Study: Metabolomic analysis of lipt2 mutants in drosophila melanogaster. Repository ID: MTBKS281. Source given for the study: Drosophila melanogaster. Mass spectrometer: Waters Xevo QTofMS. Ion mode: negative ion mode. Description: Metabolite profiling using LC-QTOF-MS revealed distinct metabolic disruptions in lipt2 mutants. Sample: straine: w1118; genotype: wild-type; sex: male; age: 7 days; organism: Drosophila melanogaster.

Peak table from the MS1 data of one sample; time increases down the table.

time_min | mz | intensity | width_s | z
2.15 | 104.952 | 4.1e0 | 9 | -
2.15 | 275.133 | 3.0e0 | 5 | -
2.17 | 118.921 | 2.8e1 | 23 | -
2.17 | 172.830 | 7.1e0 | 5 | -
2.17 | 352.948 | 4.4e0 | 6 | -
2.18 | 125.040 | 6.1e0 | 8 | -
2.19 | 60.017 | 7.1e0 | 8 | -
2.19 | 144.970 | 5.1e0 | 4 | -
2.19 | 192.961 | 4.1e0 | 6 | -
2.20 | 112.986 | 1.3e1 | 8 | -
2.20 | 157.998 | 1.2e1 | 4 | -
2.20 | 181.072 | 1.0e1 | 7 | -
2.20 | 100.937 | 4.1e0 | 10 | -
2.21 | 146.046 | 1.9e1 | 7 | -
2.21 | 322.955 | 2.0e0 | 6 | -
2.22 | 240.968 | 1.1e1 | 13 | -
2.24 | 119.031 | 1.4e1 | 12 | -
2.24 | 172.835 | 7.1e0 | 4 | -
2.25 | 116.974 | 1.3e1 | 21 | -
2.25 | 110.904 | 1.2e1 | 4 | -
2.26 | 128.040 | 5.1e0 | 6 | -
2.27 | 157.990 | 1.6e1 | 7 | -
2.27 | 181.068 | 7.1e0 | 5 | -
2.29 | 100.933 | 4.1e0 | 7 | -
2.29 | 60.020 | 4.1e0 | 8 | -
2.29 | 156.101 | 4.1e0 | 7 | -
2.31 | 116.928 | 2.5e1 | 29 | -
2.31 | 128.958 | 1.4e1 | 7 | -
2.31 | 120.925 | 1.0e1 | 6 | -
2.31 | 282.065 | 6.1e0 | 6 | -
2.31 | 74.941 | 5.1e0 | 15 | -
2.32 | 132.947 | 2.2e1 | 20 | -
2.33 | 144.979 | 6.4e0 | 6 | -
2.33 | 219.856 | 3.0e0 | 4 | -
2.33 | 165.042 | 3.0e0 | 6 | -
2.34 | 110.897 | 1.7e1 | 17 | -
2.34 | 101.028 | 3.0e0 | 6 | -
2.35 | 226.994 | 1.9e1 | 10 | -
2.37 | 134.893 | 1.5e1 | 6 | -
2.37 | 134.944 | 1.1e1 | 7 | -
2.37 | 194.949 | 5.1e0 | 6 | -
2.38 | 128.960 | 1.6e1 | 5 | -
2.38 | 108.906 | 1.1e1 | 8 | -
2.38 | 92.932 | 3.0e0 | 7 | -
2.38 | 121.035 | 2.0e0 | 9 | -
2.39 | 74.941 | 5.1e0 | 15 | -
2.40 | 99.009 | 1.4e1 | 11 | -
2.40 | 242.966 | 6.8e0 | 8 | -
2.40 | 352.941 | 5.1e0 | 4 | -
2.42 | 119.032 | 1.4e1 | 9 | -
2.42 | 502.984 | 3.9e0 | 4 | -
2.45 | 102.948 | 3.0e0 | 4 | -
2.45 | 105.017 | 2.0e0 | 6 | -
2.45 | 203.992 | 2.0e0 | 8 | -
2.46 | 146.043 | 7.1e0 | 9 | -
2.47 | 118.925 | 1.8e1 | 6 | -
2.49 | 108.902 | 9.1e0 | 9 | -
2.49 | 270.986 | 5.2e0 | 5 | -
2.51 | 268.983 | 1.3e1 | 7 | -
2.51 | 129.022 | 1.0e1 | 4 | -
2.51 | 203.992 | 2.0e0 | 8 | -
2.52 | 137.036 | 1.0e1 | 6 | -
2.52 | 114.053 | 4.7e0 | 6 | -
2.53 | 110.903 | 7.1e0 | 6 | -
2.55 | 241.968 | 4.1e0 | 7 | -
2.56 | 158.989 | 2.8e1 | 6 | -
2.56 | 218.010 | 6.1e0 | 6 | -
2.56 | 149.045 | 4.1e0 | 8 | -
2.56 | 322.956 | 4.1e0 | 7 | -
2.58 | 192.953 | 5.1e0 | 10 | -
2.60 | 60.017 | 7.0e0 | 6 | -
2.60 | 91.004 | 4.1e0 | 6 | -
2.60 | 102.955 | 4.1e0 | 3 | -
2.61 | 156.102 | 5.1e0 | 8 | -
2.63 | 116.926 | 2.7e1 | 4 | -
2.63 | 89.025 | 2.3e1 | 6 | -
2.63 | 180.930 | 1.3e1 | 6 | -
2.64 | 131.036 | 1.4e1 | 4 | -
2.64 | 165.040 | 1.0e1 | 6 | -
2.66 | 760.726 | 2.1e1 | 3 | -
2.66 | 137.892 | 1.4e1 | 9 | -
2.66 | 75.011 | 3.4e0 | 8 | -
2.67 | 196.951 | 3.1e1 | 3 | -
2.67 | 98.972 | 2.3e1 | 4 | -
2.67 | 158.927 | 2.3e1 | 4 | -
2.67 | 89.021 | 1.9e1 | 4 | -
2.67 | 111.008 | 1.4e1 | 4 | -
2.67 | 119.033 | 1.3e1 | 12 | -
2.67 | 101.026 | 1.1e1 | 6 | -
2.67 | 72.995 | 8.1e0 | 8 | -
2.67 | 71.015 | 6.1e0 | 11 | -
2.67 | 83.016 | 3.0e0 | 9 | -
2.68 | 118.921 | 3.0e1 | 11 | -
2.68 | 196.894 | 2.9e1 | 4 | -
2.68 | 564.790 | 2.5e1 | 5 | -
2.68 | 198.920 | 2.2e1 | 4 | -
2.68 | 97.899 | 4.2e0 | 6 | -
2.68 | 316.877 | 3.0e0 | 5 | -
2.68 | 97.584 | 3.0e0 | 6 | -
2.68 | 406.789 | 2.0e0 | 4 | -
2.69 | 332.889 | 1.3e1 | 6 | -
2.70 | 135.893 | 1.1e1 | 6 | -
2.70 | 179.055 | 1.0e1 | 5 | -
2.70 | 139.887 | 5.1e0 | 8 | -
2.70 | 113.023 | 4.1e0 | 7 | -
2.71 | 112.986 | 2.3e1 | 4 | -
2.71 | 74.941 | 1.7e1 | 12 | -
2.71 | 103.002 | 1.0e1 | 8 | -
2.71 | 330.984 | 8.1e0 | 4 | -
2.73 | 172.900 | 2.4e1 | 7 | -
2.73 | 154.928 | 2.3e1 | 8 | -
2.73 | 181.068 | 1.2e1 | 4 | -
2.73 | 156.926 | 8.1e0 | 4 | -
2.74 | 244.827 | 5.1e0 | 6 | -
2.76 | 110.898 | 2.4e1 | 8 | -
2.76 | 92.930 | 1.5e1 | 6 | -
2.76 | 168.916 | 3.0e0 | 4 | -
2.77 | 110.901 | 3.2e1 | 6 | -
2.77 | 116.973 | 1.4e1 | 8 | -
2.77 | 94.926 | 8.1e0 | 6 | -
2.77 | 112.892 | 5.1e0 | 6 | -
2.77 | 320.771 | 2.0e0 | 6 | -
2.79 | 100.932 | 7.1e0 | 6 | -
2.81 | 170.832 | 1.9e1 | 9 | -
2.81 | 99.006 | 1.9e1 | 8 | -
2.82 | 96.020 | 2.4e1 | 3 | -
2.82 | 202.987 | 1.6e1 | 10 | -
2.82 | 168.834 | 9.1e0 | 4 | -
2.82 | 216.922 | 5.1e0 | 5 | -
2.83 | 140.007 | 1.8e1 | 6 | -
2.83 | 228.000 | 1.0e1 | 4 | -
2.83 | 124.010 | 6.1e0 | 4 | -
2.83 | 117.930 | 3.0e0 | 8 | -
2.84 | 294.155 | 2.0e1 | 4 | -
2.84 | 134.045 | 1.7e1 | 8 | -
2.87 | 142.016 | 1.0e1 | 7 | -
2.87 | 118.931 | 8.1e0 | 4 | -
2.88 | 170.023 | 1.1e1 | 5 | -
2.88 | 89.022 | 7.1e0 | 4 | -
2.89 | 180.934 | 1.0e1 | 5 | -
2.89 | 128.958 | 1.0e1 | 8 | -
2.89 | 144.971 | 4.9e0 | 6 | -
2.89 | 203.992 | 3.0e0 | 6 | -
2.89 | 125.043 | 2.0e0 | 5 | -
2.90 | 394.959 | 1.6e1 | 6 | -
2.90 | 119.036 | 1.3e1 | 6 | -
2.90 | 316.976 | 9.1e0 | 5 | -
2.93 | 779.073 | 1.2e1 | 3 | -
2.94 | 296.979 | 2.6e1 | 5 | -
2.94 | 198.998 | 2.3e1 | 5 | -
2.94 | 236.957 | 1.8e1 | 4 | -
2.94 | 168.989 | 1.1e1 | 5 | -
2.94 | 298.997 | 5.1e0 | 6 | -
2.94 | 179.051 | 2.0e0 | 4 | -
2.96 | 157.997 | 1.1e1 | 9 | -
2.97 | 114.052 | 5.1e0 | 9 | -
2.98 | 242.962 | 1.0e1 | 4 | -
2.98 | 100.011 | 4.1e0 | 6 | -
3.00 | 202.985 | 2.0e1 | 9 | -
3.00 | 181.070 | 1.4e1 | 9 | -
3.00 | 119.033 | 1.0e1 | 6 | -
3.02 | 245.044 | 7.1e0 | 6 | -
3.03 | 226.995 | 1.8e1 | 6 | -
3.03 | 135.028 | 1.1e1 | 8 | -
3.03 | 85.027 | 7.1e0 | 6 | -
3.03 | 115.001 | 7.1e0 | 6 | -
3.03 | 83.016 | 4.1e0 | 7 | -
3.04 | 129.018 | 3.0e1 | 6 | -
3.04 | 191.019 | 1.5e1 | 6 | -
3.05 | 111.007 | 2.4e1 | 6 | -
3.05 | 196.983 | 2.1e1 | 6 | -
3.05 | 85.032 | 6.1e0 | 4 | -
3.05 | 144.976 | 5.2e0 | 8 | -
3.09 | 158.988 | 2.5e1 | 14 | -
3.09 | 128.957 | 1.7e1 | 4 | -
3.11 | 134.938 | 4.1e0 | 7 | -
3.12 | 116.927 | 9.6e0 | 12 | -
3.15 | 242.968 | 7.1e0 | 4 | -
3.16 | 181.068 | 1.7e1 | 17 | -
3.16 | 183.016 | 8.1e0 | 4 | -
3.18 | 406.881 | 4.1e0 | 5 | -
3.19 | 132.948 | 1.0e1 | 10 | -
3.21 | 342.987 | 1.3e1 | 6 | -
3.21 | 116.969 | 7.1e0 | 6 | -
3.21 | 424.967 | 3.0e0 | 3 | -
3.22 | 587.021 | 1.1e1 | 4 | -
3.22 | 318.968 | 3.0e0 | 7 | -
3.23 | 158.934 | 3.0e0 | 7 | -
3.24 | 116.932 | 1.5e1 | 5 | -
3.24 | 316.990 | 6.1e0 | 6 | -
3.25 | 119.034 | 1.5e1 | 12 | -
3.25 | 157.993 | 1.5e1 | 14 | -
3.25 | 549.050 | 1.3e1 | 4 | -
3.26 | 116.975 | 8.2e0 | 3 | -
3.26 | 195.816 | 5.1e0 | 5 | -
3.28 | 202.992 | 1.5e1 | 8 | -
3.28 | 234.967 | 4.1e0 | 5 | -
3.28 | 102.961 | 2.0e0 | 8 | -
3.29 | 108.899 | 1.3e1 | 6 | -
3.29 | 242.077 | 6.1e0 | 5 | -
